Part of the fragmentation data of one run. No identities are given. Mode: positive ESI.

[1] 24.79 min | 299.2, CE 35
246.3, 8; 255.2, 8; 264.2, 100; 282.1, 59

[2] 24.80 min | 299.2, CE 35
245.3, 6; 263.2, 100; 281.1, 61

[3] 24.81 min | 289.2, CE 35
235.1, 8; 253.1, 100; 271.1, 65; 280.1, 5

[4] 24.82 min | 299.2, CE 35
246.3, 5; 247.2, 5; 255.1, 8; 264.2, 83; 265.2, 100; 266.3, 17; 282.1, 43; 283.1, 51; 284.1, 14

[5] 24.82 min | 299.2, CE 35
246.2, 7; 255.1, 23; 264.2, 100; 282.1, 63

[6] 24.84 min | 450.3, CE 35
143.2, 6; 144.2, 6; 145.2, 6; 197.5, 5; 271.2, 7; 272.1, 5; 273.4, 6; 284.3, 24; 285.1, 14; 296.2, 6; 309.9, 6; 328.1, 6; 329.2, 8; 378.3, 5; 381.4, 13; 389.1, 13; 390.3, 7; 398.3, 5; 399.2, 41; 406.7, 7; 407.4, 44; 408.4, 15; 416.3, 9; 417.1, 100; 433.6, 8; 434.3, 65; 435.5, 8; 442.9, 12

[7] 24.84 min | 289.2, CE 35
171.2, 12; 235.2, 11; 236.5, 5; 243.0, 5; 244.3, 6; 245.3, 5; 248.1, 6; 253.2, 91; 260.3, 6; 261.2, 5; 271.1, 100; 272.2, 5; 275.2, 9; 280.0, 25; 280.9, 4

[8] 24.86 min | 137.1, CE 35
81.0, 8; 89.0, 31; 90.0, 100; 91.0, 10; 95.1, 7; 119.0, 9; 120.0, 9

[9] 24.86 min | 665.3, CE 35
301.2, 16; 319.1, 21; 337.2, 17; 615.2, 12; 620.4, 5; 628.6, 7; 629.2, 40; 632.4, 6; 633.2, 27; 646.6, 15; 647.3, 100

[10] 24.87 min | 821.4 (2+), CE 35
458.6, 10; 541.3, 13; 542.4, 18; 550.1, 51; 551.1, 100; 551.8, 53; 552.6, 23; 560.5, 16; 572.0, 9; 729.7, 9; 730.6, 13; 778.5, 14; 791.2, 8; 805.2, 12; 1082.4, 45; 1083.6, 65; 1084.5, 71; 1085.6, 47; 1086.4, 32; 1087.3, 19; 1218.7, 12; 1219.6, 12; 1220.7, 42; 1221.6, 35; 1222.6, 20; 1223.5, 14; 1328.5, 10; 1507.5, 7

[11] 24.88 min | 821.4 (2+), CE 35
339.6, 11; 541.5, 11; 550.7, 97; 551.5, 100; 552.5, 46; 560.0, 17; 625.3, 10; 665.3, 11; 730.2, 9; 730.9, 14; 754.7, 11; 778.6, 13; 779.7, 17; 790.3, 10; 791.3, 10; 805.4, 37; 1082.5, 11; 1083.7, 59; 1084.7, 49; 1085.6, 80; 1086.5, 49; 1087.5, 24; 1088.7, 13; 1219.2, 10; 1220.7, 73; 1221.6, 45; 1222.5, 35; 1223.6, 14

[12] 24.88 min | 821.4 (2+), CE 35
549.0, 12; 550.1, 95; 550.9, 95; 551.9, 44; 552.6, 14; 559.1, 16; 560.4, 16; 571.3, 15; 663.7, 24; 729.7, 15; 754.0, 16; 777.6, 13; 778.6, 15; 790.2, 22; 791.3, 13; 804.4, 20; 805.5, 15; 1082.6, 70; 1083.6, 100; 1084.5, 87; 1085.4, 40; 1086.2, 14; 1086.9, 15; 1218.0, 15; 1218.9, 16; 1219.6, 78; 1220.5, 28; 1221.6, 37

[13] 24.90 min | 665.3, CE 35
301.3, 12; 319.2, 17; 337.1, 16; 615.1, 13; 619.4, 4; 628.5, 6; 629.2, 58; 630.3, 12; 631.4, 8; 632.3, 10; 633.3, 16; 634.3, 5; 645.5, 22; 646.6, 56; 647.4, 100; 648.4, 18

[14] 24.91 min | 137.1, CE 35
81.1, 4; 90.0, 100; 95.1, 7; 109.1, 4; 118.9, 5; 120.0, 7

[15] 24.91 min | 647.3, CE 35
303.2, 6; 615.2, 44; 629.3, 100

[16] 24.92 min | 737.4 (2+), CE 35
398.5, 9; 399.4, 12; 466.1, 45; 467.0, 100; 467.9, 58; 468.9, 11; 474.6, 8; 475.7, 18; 476.3, 13; 477.0, 13; 705.1, 11; 706.3, 19; 707.5, 9; 715.1, 7; 721.1, 7; 870.6, 9; 914.6, 13; 915.6, 24; 916.5, 32; 917.5, 33; 918.6, 17; 919.5, 8; 1051.6, 18; 1052.6, 25; 1053.5, 20; 1054.5, 17; 1055.5, 7; 1340.6, 9

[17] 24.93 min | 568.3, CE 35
285.2, 8; 312.3, 14; 314.4, 21; 315.4, 13; 325.1, 7; 355.4, 9; 368.4, 8; 393.5, 10; 402.3, 11; 410.2, 11; 423.6, 11; 446.8, 8; 468.4, 11; 481.4, 8; 483.5, 9; 497.0, 11; 498.8, 7; 505.5, 9; 511.8, 9; 522.1, 29; 523.3, 26; 524.5, 11; 535.3, 93; 536.4, 81; 549.5, 9; 550.3, 100; 551.2, 16; 560.2, 14

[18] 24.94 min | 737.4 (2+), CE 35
321.5, 7; 322.4, 7; 398.6, 13; 399.6, 11; 466.0, 60; 467.1, 100; 468.1, 73; 468.9, 16; 475.6, 20; 476.6, 19; 477.4, 7; 705.3, 6; 706.2, 7; 707.4, 6; 913.6, 11; 914.6, 11; 915.5, 21; 916.5, 28; 917.5, 27; 918.6, 22; 919.6, 14; 1050.6, 9; 1051.6, 16; 1052.6, 19; 1053.6, 22; 1054.5, 18; 1055.5, 10; 1056.7, 6

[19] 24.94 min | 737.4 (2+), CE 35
322.5, 11; 398.5, 8; 399.5, 17; 466.1, 35; 467.1, 100; 468.0, 82; 468.9, 19; 475.2, 8; 476.4, 33; 477.5, 15; 707.2, 12; 715.5, 8; 869.5, 8; 870.6, 9; 914.7, 6; 915.6, 16; 916.5, 34; 917.5, 35; 918.5, 28; 919.6, 15; 1051.7, 9; 1052.5, 20; 1053.6, 29; 1054.5, 23; 1055.5, 15; 1056.5, 7; 1340.5, 8; 1341.5, 7

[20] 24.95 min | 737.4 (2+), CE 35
321.5, 9; 398.1, 8; 399.0, 9; 465.1, 12; 466.1, 58; 467.0, 100; 468.0, 45; 468.9, 6; 475.2, 11; 476.0, 24; 477.0, 10; 670.2, 6; 706.3, 7; 715.1, 6; 868.6, 7; 870.5, 6; 913.5, 7; 914.6, 21; 915.6, 28; 916.6, 33; 917.5, 22; 918.6, 11; 1050.6, 17; 1051.6, 26; 1052.6, 22; 1053.6, 12; 1054.6, 9; 1339.2, 6

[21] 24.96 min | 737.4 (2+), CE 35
321.5, 7; 398.1, 11; 399.1, 12; 464.5, 10; 465.6, 46; 466.6, 100; 467.5, 61; 468.5, 8; 474.6, 10; 475.6, 21; 476.9, 6; 704.3, 6; 705.3, 12; 706.2, 7; 714.2, 8; 868.5, 7; 913.6, 16; 914.6, 26; 915.4, 30; 916.5, 25; 917.5, 14; 918.6, 6; 1048.7, 6; 1049.6, 11; 1050.6, 19; 1051.6, 28; 1052.6, 15; 1053.7, 10

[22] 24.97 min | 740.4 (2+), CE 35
322.1, 9; 399.5, 13; 400.5, 7; 466.6, 43; 467.6, 100; 468.5, 54; 469.4, 9; 475.6, 11; 476.5, 23; 477.4, 12; 572.2, 5; 671.2, 6; 707.6, 7; 716.0, 5; 870.5, 7; 871.6, 6; 915.8, 10; 916.7, 22; 917.6, 29; 918.6, 28; 919.6, 18; 920.6, 7; 1052.5, 10; 1053.5, 19; 1054.6, 26; 1055.5, 17; 1056.6, 9; 1341.4, 5

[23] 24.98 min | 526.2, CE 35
494.2, 100; 495.3, 37

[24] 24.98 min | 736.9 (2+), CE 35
321.6, 6; 322.3, 8; 397.6, 5; 398.6, 12; 399.6, 10; 465.1, 13; 466.1, 60; 467.1, 100; 468.0, 41; 475.1, 12; 476.0, 24; 476.8, 6; 706.2, 5; 714.5, 7; 868.5, 6; 913.6, 10; 914.5, 19; 915.5, 28; 916.6, 29; 917.5, 18; 918.6, 9; 1049.8, 7; 1050.6, 15; 1051.6, 18; 1052.5, 22; 1053.5, 18; 1054.6, 7; 1339.5, 7

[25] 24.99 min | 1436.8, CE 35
460.5, 54; 831.3, 100

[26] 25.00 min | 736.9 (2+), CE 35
322.0, 8; 398.5, 11; 399.5, 14; 465.7, 22; 466.6, 96; 467.5, 100; 468.4, 28; 475.1, 14; 476.0, 21; 477.0, 16; 670.2, 6; 706.4, 6; 714.9, 6; 721.1, 6; 869.6, 6; 914.6, 14; 915.6, 23; 916.6, 37; 917.5, 22; 918.5, 18; 919.5, 8; 1050.8, 10; 1051.6, 16; 1052.5, 16; 1053.5, 18; 1054.5, 12; 1055.6, 5; 1340.4, 6

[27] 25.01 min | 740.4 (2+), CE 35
321.6, 6; 322.5, 10; 399.0, 19; 400.0, 13; 466.2, 18; 467.1, 100; 467.8, 78; 468.5, 70; 469.4, 10; 476.0, 24; 477.0, 29; 477.8, 8; 572.7, 7; 671.3, 6; 716.2, 9; 870.6, 7; 871.5, 6; 915.5, 8; 916.6, 22; 917.5, 42; 918.6, 27; 919.5, 20; 920.5, 9; 1052.5, 12; 1053.5, 25; 1054.6, 25; 1055.6, 17; 1056.5, 8

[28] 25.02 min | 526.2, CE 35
494.2, 100; 495.2, 36

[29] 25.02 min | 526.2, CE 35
494.2, 100; 495.2, 47

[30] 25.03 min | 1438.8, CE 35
509.5, 10; 511.5, 9; 512.3, 26; 546.7, 5; 579.4, 4; 866.8, 12; 1028.5, 21; 1029.6, 42; 1030.7, 100; 1306.8, 26; 1308.4, 18

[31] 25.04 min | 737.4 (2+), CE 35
321.2, 6; 322.0, 6; 398.6, 13; 399.2, 7; 400.0, 8; 465.1, 6; 466.1, 43; 467.1, 100; 468.0, 61; 468.9, 14; 475.0, 10; 476.0, 19; 477.0, 12; 571.4, 7; 715.3, 5; 720.3, 5; 869.6, 5; 913.9, 5; 914.8, 10; 915.6, 14; 916.5, 22; 917.5, 25; 918.5, 13; 1051.6, 13; 1052.5, 19; 1053.5, 20; 1054.5, 12; 1339.8, 5

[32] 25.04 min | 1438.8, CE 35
510.5, 11; 511.3, 9; 527.1, 7; 529.4, 7; 934.7, 10; 971.8, 7; 1027.7, 20; 1028.6, 74; 1029.5, 100; 1174.7, 9; 1277.6, 25; 1307.8, 26; 1321.2, 10; 1395.6, 12

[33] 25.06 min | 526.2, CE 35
494.2, 100; 495.2, 36

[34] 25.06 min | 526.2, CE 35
494.3, 100; 495.2, 43

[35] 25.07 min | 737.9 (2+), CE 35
321.5, 5; 322.5, 6; 398.5, 9; 399.4, 14; 400.4, 5; 465.7, 9; 466.7, 64; 467.6, 100; 468.6, 30; 475.1, 6; 476.1, 17; 477.0, 12; 572.5, 6; 707.4, 7; 715.6, 5; 721.4, 5; 915.5, 8; 916.5, 22; 917.5, 22; 918.6, 18; 919.5, 10; 1051.7, 11; 1052.7, 12; 1053.6, 14; 1054.5, 14; 1055.5, 7; 1341.7, 4

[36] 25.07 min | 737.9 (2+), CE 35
321.7, 8; 398.4, 14; 399.6, 10; 465.5, 7; 466.5, 100; 467.5, 100; 468.5, 34; 475.1, 11; 476.1, 24; 477.1, 12; 571.1, 5; 572.1, 6; 715.1, 6; 720.4, 7; 721.3, 6; 869.6, 5; 914.7, 13; 915.6, 22; 916.5, 25; 917.6, 24; 918.5, 11; 919.6, 6; 1051.6, 18; 1052.6, 21; 1053.6, 18; 1054.6, 11; 1339.5, 5; 1340.5, 5

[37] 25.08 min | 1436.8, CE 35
509.1, 5; 1027.5, 33; 1028.5, 100

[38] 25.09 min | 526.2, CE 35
494.2, 100; 495.2, 38

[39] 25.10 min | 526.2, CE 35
481.4, 6; 482.4, 8; 494.2, 100; 495.2, 80

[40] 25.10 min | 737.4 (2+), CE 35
322.3, 9; 398.1, 6; 399.1, 14; 465.2, 6; 466.2, 43; 467.1, 100; 468.1, 51; 468.9, 8; 475.1, 9; 476.1, 22; 477.0, 11; 571.6, 5; 706.5, 5; 707.4, 5; 720.3, 6; 721.4, 10; 869.7, 7; 914.5, 11; 915.5, 21; 916.6, 29; 917.5, 24; 918.7, 13; 1050.7, 5; 1051.6, 13; 1052.5, 19; 1053.5, 14; 1054.5, 13; 1055.6, 6

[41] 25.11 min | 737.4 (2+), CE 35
321.1, 7; 322.0, 6; 397.7, 6; 398.5, 10; 399.4, 11; 465.6, 25; 466.6, 85; 467.5, 100; 468.5, 17; 475.5, 21; 476.5, 18; 570.7, 6; 571.5, 8; 670.4, 9; 706.3, 9; 720.0, 11; 720.6, 8; 913.4, 8; 914.6, 16; 915.7, 21; 916.7, 21; 917.6, 14; 918.6, 7; 1050.6, 10; 1051.5, 14; 1052.5, 14; 1053.6, 9; 1054.7, 6

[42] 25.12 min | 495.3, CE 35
176.9, 69; 195.1, 18; 196.2, 21; 211.9, 28; 213.1, 22; 268.1, 21; 302.2, 25; 303.0, 48; 304.1, 39; 329.4, 39; 331.1, 24; 337.2, 21; 347.3, 18; 348.1, 100; 349.1, 89; 354.3, 24; 355.2, 40; 356.2, 28; 365.1, 29; 366.1, 34; 408.1, 60; 409.1, 74; 422.9, 26; 438.7, 28; 439.5, 30; 452.3, 31; 478.6, 39; 479.6, 55

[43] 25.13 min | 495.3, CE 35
176.4, 34; 177.0, 75; 196.1, 23; 212.1, 21; 213.1, 21; 214.0, 26; 230.1, 22; 268.1, 29; 302.3, 30; 303.1, 65; 304.0, 53; 319.1, 21; 320.3, 33; 330.0, 48; 331.0, 22; 347.1, 22; 348.1, 91; 349.1, 100; 355.2, 20; 365.0, 58; 366.0, 45; 408.2, 89; 409.2, 89; 423.0, 31; 438.4, 55; 439.3, 40; 478.5, 28; 479.3, 39

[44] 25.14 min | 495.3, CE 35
176.8, 92; 195.0, 26; 212.2, 26; 266.0, 26; 267.1, 30; 301.0, 32; 302.0, 62; 303.1, 44; 328.5, 32; 330.0, 28; 336.3, 28; 347.0, 100; 348.0, 94; 353.1, 27; 354.1, 79; 355.2, 46; 364.1, 35; 365.0, 37; 407.3, 66; 408.3, 85; 422.3, 31; 437.2, 25; 438.4, 44; 451.4, 37; 464.2, 24; 477.4, 33; 478.2, 44; 479.0, 34

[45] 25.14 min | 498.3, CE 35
176.9, 78; 196.1, 28; 197.1, 18; 213.1, 23; 214.2, 18; 268.0, 24; 269.1, 29; 303.0, 19; 304.0, 60; 305.1, 40; 321.1, 24; 330.3, 27; 331.4, 27; 338.3, 28; 348.3, 18; 349.1, 63; 350.1, 100; 366.2, 38; 367.0, 43; 409.3, 46; 410.2, 89; 424.0, 20; 425.0, 22; 440.3, 67; 453.3, 26; 479.3, 21; 480.1, 33; 480.8, 36

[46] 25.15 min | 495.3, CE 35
176.2, 19; 176.9, 63; 194.2, 18; 195.1, 19; 212.2, 24; 266.0, 32; 300.2, 24; 301.1, 36; 302.0, 29; 317.8, 21; 328.4, 32; 335.2, 18; 345.9, 63; 347.1, 94; 353.1, 100; 354.2, 100; 363.2, 32; 364.1, 50; 406.2, 41; 407.3, 67; 420.8, 30; 422.0, 23; 437.4, 44; 450.4, 35; 451.4, 19; 476.5, 40; 477.3, 64; 478.1, 18

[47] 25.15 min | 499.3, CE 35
162.1, 12; 176.8, 42; 197.2, 18; 214.0, 22; 255.1, 12; 269.1, 16; 296.3, 12; 304.1, 19; 305.0, 32; 306.2, 13; 322.1, 15; 331.2, 17; 332.2, 19; 339.2, 18; 349.3, 15; 350.2, 47; 351.2, 45; 367.3, 46; 368.2, 56; 409.7, 13; 410.3, 41; 411.2, 54; 424.8, 17; 440.5, 20; 441.4, 100; 453.4, 12; 480.6, 24; 481.4, 23

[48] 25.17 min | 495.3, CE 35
176.8, 81; 195.1, 18; 196.1, 28; 211.8, 21; 213.0, 34; 267.0, 19; 268.1, 20; 302.2, 20; 303.0, 68; 304.1, 48; 318.9, 28; 320.1, 39; 321.1, 19; 329.6, 28; 330.5, 35; 347.0, 21; 348.0, 100; 349.0, 100; 365.1, 59; 366.1, 46; 408.3, 64; 409.2, 74; 422.9, 28; 424.0, 27; 438.4, 42; 439.4, 46; 478.3, 21; 479.1, 34

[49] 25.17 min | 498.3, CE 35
176.8, 97; 196.1, 32; 197.1, 19; 213.1, 29; 214.2, 21; 268.2, 29; 303.0, 31; 304.0, 62; 305.0, 43; 319.9, 27; 321.1, 23; 330.2, 19; 331.0, 23; 338.3, 23; 348.2, 19; 349.1, 100; 350.1, 93; 366.0, 35; 367.0, 49; 409.2, 56; 410.2, 92; 424.0, 19; 424.9, 22; 439.3, 21; 440.4, 54; 479.4, 27; 480.1, 31; 481.0, 29

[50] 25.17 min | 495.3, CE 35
176.9, 57; 194.0, 16; 195.2, 12; 196.0, 13; 212.1, 13; 213.2, 15; 265.9, 17; 267.1, 19; 302.0, 43; 303.1, 45; 319.0, 16; 329.8, 18; 336.3, 11; 347.0, 53; 348.0, 100; 364.0, 18; 365.1, 36; 407.3, 43; 408.2, 58; 422.1, 16; 423.0, 22; 437.3, 12; 438.4, 36; 451.4, 19; 464.2, 29; 477.2, 17; 478.1, 51; 479.1, 17

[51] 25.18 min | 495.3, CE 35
160.1, 12; 176.2, 16; 176.9, 51; 230.0, 14; 266.1, 34; 299.9, 12; 301.0, 51; 302.1, 43; 317.0, 19; 318.0, 18; 320.0, 14; 328.2, 16; 329.0, 18; 335.2, 30; 346.0, 40; 347.0, 100; 353.3, 34; 354.3, 34; 363.4, 19; 364.1, 34; 406.4, 24; 407.3, 56; 421.0, 12; 422.1, 16; 437.3, 49; 450.4, 29; 476.6, 26; 477.5, 40

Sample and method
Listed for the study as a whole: Medicago truncatula, blank sample
MS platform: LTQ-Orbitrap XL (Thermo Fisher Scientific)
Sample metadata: tissue: shoot; cultivar: Jemalong A17; treatment: 13C-labeled; organism: Medicago truncatula
Study: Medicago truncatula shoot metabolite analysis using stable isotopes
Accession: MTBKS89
